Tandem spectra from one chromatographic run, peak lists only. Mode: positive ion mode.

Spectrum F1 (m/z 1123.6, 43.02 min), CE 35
994.6|68
995.7|34
1037.6|32
1065.6|999
1066.6|667
1067.8|193
1095.7|33
1105.7|226
1106.7|145
1107.6|49

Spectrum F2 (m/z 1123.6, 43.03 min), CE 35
994.6|69
995.6|45
1037.6|44
1065.7|999
1066.6|586
1067.7|193
1095.6|38
1105.7|242
1106.7|148
1107.8|62

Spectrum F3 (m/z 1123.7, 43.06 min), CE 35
994.6|65
995.5|49
1065.6|999
1066.6|580
1067.6|199
1095.5|32
1105.6|230
1106.6|153
1107.7|44

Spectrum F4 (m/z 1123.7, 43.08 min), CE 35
994.7|68
995.7|45
1037.6|43
1065.6|999
1066.7|592
1067.6|177
1095.6|43
1105.6|256
1106.7|147
1107.8|41

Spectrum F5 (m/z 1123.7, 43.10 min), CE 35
863.5|31
994.6|61
995.7|37
1037.6|31
1065.6|999
1066.7|599
1067.6|203
1095.6|31
1105.6|238
1106.7|137
1107.7|50

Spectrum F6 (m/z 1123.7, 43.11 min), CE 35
994.5|65
995.6|55
1037.7|40
1038.8|36
1065.6|999
1066.6|634
1067.7|232
1095.6|33
1105.6|235
1106.7|135
1107.8|51

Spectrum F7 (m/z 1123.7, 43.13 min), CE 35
994.5|73
995.5|44
1037.6|42
1065.6|999
1066.6|614
1067.6|188
1095.6|36
1105.6|239
1106.7|157
1107.7|57

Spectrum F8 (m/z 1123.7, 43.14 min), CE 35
994.7|77
995.7|48
1037.6|32
1065.6|999
1066.6|552
1067.7|175
1095.6|37
1105.6|225
1106.7|139
1107.7|53

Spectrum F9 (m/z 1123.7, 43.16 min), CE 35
863.4|33
994.5|58
995.6|48
1065.6|999
1066.6|620
1067.6|199
1105.6|208
1106.7|161
1107.8|57

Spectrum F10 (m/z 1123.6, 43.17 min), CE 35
994.6|66
995.6|40
1037.6|32
1065.6|999
1066.6|632
1067.7|179
1105.6|235
1106.7|159
1107.8|53

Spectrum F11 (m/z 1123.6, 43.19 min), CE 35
994.6|72
995.6|40
1037.5|30
1065.6|999
1066.6|623
1067.6|182
1095.7|45
1105.6|220
1106.6|159
1107.7|51

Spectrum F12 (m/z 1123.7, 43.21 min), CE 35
994.6|53
995.6|44
1037.6|35
1065.6|999
1066.7|613
1067.8|173
1095.7|35
1105.7|216
1106.7|131
1107.7|69

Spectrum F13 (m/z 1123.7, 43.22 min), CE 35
994.5|88
995.6|46
1037.7|35
1038.7|31
1065.6|999
1066.7|623
1067.7|170
1105.6|215
1106.7|131
1107.8|48

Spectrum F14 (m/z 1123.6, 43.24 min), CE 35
994.5|81
995.6|44
1037.6|30
1065.6|999
1066.6|591
1067.6|176
1095.6|37
1105.6|226
1106.6|156
1107.8|55

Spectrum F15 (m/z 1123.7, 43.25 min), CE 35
994.6|75
995.6|42
1037.7|31
1065.6|999
1066.6|683
1067.6|197
1095.7|45
1105.6|242
1106.6|170
1107.6|51

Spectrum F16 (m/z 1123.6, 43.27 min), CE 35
994.5|66
1037.6|37
1065.6|999
1066.6|549
1067.7|175
1095.7|37
1105.6|188
1106.6|133
1107.6|52

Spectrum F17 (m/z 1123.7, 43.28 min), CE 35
994.6|69
995.6|37
1037.7|31
1065.6|999
1066.6|616
1067.6|173
1095.6|40
1105.6|231
1106.7|161
1107.7|42

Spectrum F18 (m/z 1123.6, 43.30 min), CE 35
994.6|73
995.6|49
1037.6|35
1065.6|999
1066.6|573
1067.7|172
1095.6|32
1105.7|240
1106.7|145
1107.7|46

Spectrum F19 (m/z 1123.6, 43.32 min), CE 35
994.6|80
995.6|41
1037.6|37
1065.6|999
1066.7|604
1067.7|190
1095.5|36
1105.6|259
1106.7|156
1107.7|49

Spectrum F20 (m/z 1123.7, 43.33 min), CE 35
994.6|71
995.6|43
1037.7|44
1065.7|999
1066.6|598
1067.7|196
1095.7|37
1105.7|240
1106.7|161
1107.7|55

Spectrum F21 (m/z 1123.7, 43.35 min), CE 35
994.6|72
995.6|39
1037.8|41
1065.6|999
1066.7|656
1067.6|189
1095.7|46
1105.7|251
1106.7|157
1107.7|36

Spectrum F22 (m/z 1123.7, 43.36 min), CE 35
994.5|78
995.6|44
1037.6|35
1065.6|999
1066.6|592
1067.7|212
1095.6|31
1105.7|258
1106.6|161
1107.7|65

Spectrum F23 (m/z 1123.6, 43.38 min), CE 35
994.6|71
995.6|34
1037.6|38
1065.6|999
1066.6|629
1067.7|173
1095.7|31
1105.6|227
1106.7|141
1107.8|33

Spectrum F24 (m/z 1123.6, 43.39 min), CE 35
994.5|71
995.6|48
1037.7|37
1038.7|34
1065.6|999
1066.7|623
1067.7|170
1095.6|31
1105.6|224
1106.7|146
1107.8|54

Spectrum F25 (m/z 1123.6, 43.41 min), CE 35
863.4|30
994.6|71
995.6|36
1037.7|41
1065.6|999
1066.6|569
1067.7|191
1095.7|31
1105.6|240
1106.7|163
1107.8|49

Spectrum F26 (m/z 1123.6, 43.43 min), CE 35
994.6|59
995.7|52
1065.7|999
1066.7|607
1067.6|188
1095.8|33
1105.7|248
1106.7|153
1107.8|42

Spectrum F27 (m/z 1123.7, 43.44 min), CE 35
994.6|61
995.6|39
1037.7|34
1065.6|999
1066.6|579
1067.7|191
1095.6|44
1105.7|214
1106.7|144
1107.7|66

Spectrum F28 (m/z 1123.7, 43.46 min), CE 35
994.5|71
995.6|40
1065.6|999
1066.6|674
1067.6|189
1095.5|42
1105.6|223
1106.7|159
1107.7|64

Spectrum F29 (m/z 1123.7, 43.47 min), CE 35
994.6|63
995.5|43
1037.7|35
1065.6|999
1066.6|641
1067.6|213
1095.7|45
1105.6|222
1106.7|148
1107.7|55

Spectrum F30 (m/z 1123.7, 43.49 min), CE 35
863.4|33
994.6|67
995.6|41
1037.7|34
1065.7|999
1066.7|678
1067.8|217
1095.7|40
1105.7|265
1106.7|154
1107.7|58

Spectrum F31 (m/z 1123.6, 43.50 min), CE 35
863.5|34
994.6|70
995.7|42
1037.7|34
1065.6|999
1066.6|608
1067.7|167
1105.7|247
1106.7|164
1107.7|55

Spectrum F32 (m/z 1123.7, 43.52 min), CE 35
994.6|62
995.6|50
1037.6|41
1038.6|33
1065.6|999
1066.6|630
1067.7|160
1095.6|31
1105.6|229
1106.7|162
1107.7|59

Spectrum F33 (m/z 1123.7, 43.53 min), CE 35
863.5|32
994.6|78
995.6|41
1037.6|34
1065.6|999
1066.6|634
1067.6|181
1095.6|40
1105.7|224
1106.6|157
1107.7|45

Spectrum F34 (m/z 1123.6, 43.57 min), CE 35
994.6|87
995.7|36
1037.6|31
1065.6|999
1066.7|624
1067.7|164
1095.6|36
1105.6|216
1106.7|136
1107.7|42

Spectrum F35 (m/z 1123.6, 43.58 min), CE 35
994.6|79
995.6|32
1037.5|33
1065.7|999
1066.6|620
1067.6|193
1105.7|249
1106.7|144
1107.8|38

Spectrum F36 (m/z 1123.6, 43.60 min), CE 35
994.6|81
995.7|48
1065.6|999
1066.6|635
1067.6|192
1095.7|35
1105.7|233
1106.7|172
1107.6|56

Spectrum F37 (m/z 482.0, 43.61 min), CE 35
285.2|130
440.0|88
442.0|50
447.2|999
464.7|622

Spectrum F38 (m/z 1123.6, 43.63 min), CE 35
994.6|72
995.6|45
1065.6|999
1066.7|639
1067.7|189
1095.7|37
1105.6|240
1106.7|155
1107.7|39

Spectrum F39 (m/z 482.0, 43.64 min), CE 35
285.2|126
303.0|42
440.1|68
447.2|999
464.8|646

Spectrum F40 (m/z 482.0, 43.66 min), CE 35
285.2|114
303.1|36
440.0|62
442.0|35
447.2|999
464.7|601

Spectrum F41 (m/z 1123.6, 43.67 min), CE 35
994.5|61
995.5|53
1037.6|41
1065.6|999
1066.6|663
1067.7|207
1095.6|33
1105.6|281
1106.6|147
1107.6|51

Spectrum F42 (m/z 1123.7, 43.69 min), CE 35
994.5|72
995.6|45
1037.6|36
1065.6|999
1066.6|628
1067.6|204
1095.6|52
1105.6|231
1106.6|182
1107.7|55

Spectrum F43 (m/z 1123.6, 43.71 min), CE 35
994.5|82
995.6|38
1037.7|37
1065.6|999
1066.6|613
1067.6|223
1095.7|39
1105.7|236
1106.7|165
1107.7|43

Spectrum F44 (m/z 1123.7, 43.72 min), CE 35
994.6|82
995.5|38
1037.6|34
1038.7|36
1065.6|999
1066.6|708
1067.6|207
1105.6|245
1106.7|136
1107.6|52

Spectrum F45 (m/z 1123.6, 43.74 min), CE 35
994.6|68
995.6|44
1037.7|38
1065.6|999
1066.6|596
1067.6|194
1095.7|32
1105.6|240
1106.6|167
1107.7|56

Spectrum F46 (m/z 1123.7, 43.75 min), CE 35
994.6|86
995.5|49
1037.7|33
1065.6|999
1066.6|642
1067.7|173
1095.6|43
1105.6|236
1106.6|174
1107.6|61

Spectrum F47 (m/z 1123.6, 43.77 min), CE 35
994.6|67
995.6|44
1037.6|46
1065.6|999
1066.6|644
1067.6|188
1095.6|31
1105.6|249
1106.6|150
1107.7|46

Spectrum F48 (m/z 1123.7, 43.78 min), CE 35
863.5|34
994.5|79
995.6|45
1037.6|34
1065.6|999
1066.6|614
1067.6|178
1095.6|33
1105.6|220
1106.6|155
1107.8|54

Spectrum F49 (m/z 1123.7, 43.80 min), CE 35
994.6|66
995.6|49
1037.7|34
1065.6|999
1066.6|588
1067.6|200
1095.7|34
1105.6|236
1106.7|143
1107.7|61

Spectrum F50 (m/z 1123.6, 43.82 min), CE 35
994.6|75
995.6|42
1037.7|38
1065.7|999
1066.6|655
1067.7|178
1095.6|32
1105.7|230
1106.7|156
1107.6|56

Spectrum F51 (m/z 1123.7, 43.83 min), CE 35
994.6|66
995.5|57
1065.6|999
1066.6|647
1067.6|187
1095.7|43
1105.6|230
1106.6|176
1107.6|40

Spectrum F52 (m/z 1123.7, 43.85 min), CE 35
994.6|86
995.6|55
1065.6|999
1066.6|649
1067.6|242
1095.6|47
1096.7|30
1105.7|269
1106.6|149
1107.8|52

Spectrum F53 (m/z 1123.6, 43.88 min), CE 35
994.7|62
995.6|45
1037.6|34
1038.5|35
1065.6|999
1066.6|607
1067.6|202
1105.7|257
1106.7|172
1107.8|51

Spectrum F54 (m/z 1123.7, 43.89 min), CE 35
863.6|31
994.6|92
995.7|56
1065.6|999
1066.6|683
1067.7|201
1095.6|32
1105.7|284
1106.7|157
1107.7|55

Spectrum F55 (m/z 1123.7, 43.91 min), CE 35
994.6|72
995.6|44
1037.6|33
1065.6|999
1066.6|593
1067.8|165
1095.6|30
1105.6|211
1106.6|160
1107.7|56

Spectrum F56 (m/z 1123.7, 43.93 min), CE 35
994.5|91
995.7|55
1037.6|39
1065.6|999
1066.6|549
1067.7|186
1095.7|42
1105.7|212
1106.7|157
1107.7|57

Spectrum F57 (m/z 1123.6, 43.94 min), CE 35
994.6|73
995.6|43
1037.7|41
1065.6|999
1066.6|576
1067.6|190
1095.7|33
1105.7|201
1106.7|149
1107.8|43

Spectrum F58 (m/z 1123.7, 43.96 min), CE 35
994.6|65
995.6|43
1037.6|43
1065.6|999
1066.6|703
1067.6|205
1095.5|36
1105.6|235
1106.7|160
1107.8|53

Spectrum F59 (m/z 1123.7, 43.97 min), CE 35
994.6|81
995.6|42
1037.6|35
1065.6|999
1066.6|702
1067.6|230
1095.6|43
1105.6|245
1106.7|138
1107.7|64

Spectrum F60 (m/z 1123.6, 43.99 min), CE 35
994.5|83
995.6|44
1037.6|38
1065.6|999
1066.6|640
1067.7|228
1095.5|41
1105.6|246
1106.6|144
1107.7|56

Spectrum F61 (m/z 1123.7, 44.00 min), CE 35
863.4|33
994.6|71
995.6|41
1037.6|35
1038.6|30
1065.6|999
1066.7|643
1067.7|209
1095.7|38
1105.7|230
1106.6|159
1107.7|60

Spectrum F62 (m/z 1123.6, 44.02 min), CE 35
994.5|78
995.6|49
1037.6|53
1061.6|31
1065.6|999
1066.6|575
1067.7|189
1095.6|38
1096.8|32
1105.6|236
1106.7|145
1107.8|42

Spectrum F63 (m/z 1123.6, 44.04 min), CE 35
863.4|31
994.6|76
995.6|36
1037.6|45
1065.6|999
1066.7|590
1067.7|171
1095.6|36
1105.6|276
1106.7|175
1107.7|49

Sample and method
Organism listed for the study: Lotus japonicus
Mass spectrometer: LTQ-FT (Thermo Fisher Scientific)
Sample: tissue: leaf; ecotype: B-129; organism: Lotus japonicus
Data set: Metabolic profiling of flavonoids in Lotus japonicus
